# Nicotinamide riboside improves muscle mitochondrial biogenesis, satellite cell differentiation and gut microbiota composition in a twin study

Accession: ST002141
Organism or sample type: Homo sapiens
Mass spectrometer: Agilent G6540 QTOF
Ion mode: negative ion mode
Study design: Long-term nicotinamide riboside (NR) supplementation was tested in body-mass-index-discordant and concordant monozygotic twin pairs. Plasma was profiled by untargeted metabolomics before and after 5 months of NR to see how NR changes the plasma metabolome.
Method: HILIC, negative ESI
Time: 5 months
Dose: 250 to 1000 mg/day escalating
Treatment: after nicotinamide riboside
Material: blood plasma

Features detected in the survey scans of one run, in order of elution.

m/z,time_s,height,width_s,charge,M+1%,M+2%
587.006,212,1.4e3,7,-,-,-
360.991,212,1.2e3,4,-,-,-
478.995,212,1.0e3,24,-,-,-
844.991,212,9.9e2,5,-,-,-
492.991,212,9.8e2,6,-,-,-
522.997,213,1.4e3,27,-,-,-
571.005,213,1.2e3,3,-,-,-
390.995,213,1.1e3,4,-,-,-
500.992,213,1.1e3,5,-,-,-
735.000,213,1.1e3,21,-,-,-
346.998,213,9.2e2,4,-,-,-
582.998,213,1.3e3,43,-,-,-
526.996,213,1.2e3,29,-,-,-
254.988,213,1.1e3,11,-,-,-
598.998,213,1.1e3,12,-,-,-
590.993,213,1.1e3,10,-,-,-
380.994,213,1.0e3,12,-,-,-
344.988,214,1.4e3,17,-,-,-
388.998,214,1.3e3,17,-,-,-
432.997,214,1.2e3,11,-,-,-
615.000,214,1.2e3,48,-,-,-
659.001,214,1.2e3,38,-,-,-
338.996,214,1.1e3,6,-,-,-
454.993,214,1.1e3,5,-,-,-
643.001,214,1.1e3,45,-,-,-
769.004,214,1.0e3,26,-,-,-
655.003,214,9.2e2,10,-,-,-
440.996,215,1.4e3,17,-,-,-
436.997,215,1.4e3,9,-,-,-
515.000,215,1.4e3,20,-,-,-
496.995,215,1.3e3,31,-,-,-
725.004,215,1.1e3,9,-,-,-
280.987,215,9.1e2,8,-,-,-
382.996,216,1.4e3,45,-,-,-
506.996,216,1.2e3,12,-,-,-
648.998,216,1.1e3,42,-,-,-
124.991,216,1.1e3,6,-,-,-
731.004,216,1.1e3,18,-,-,-
691.008,216,1.0e3,6,-,-,-
499.002,216,1.2e3,20,-,-,-
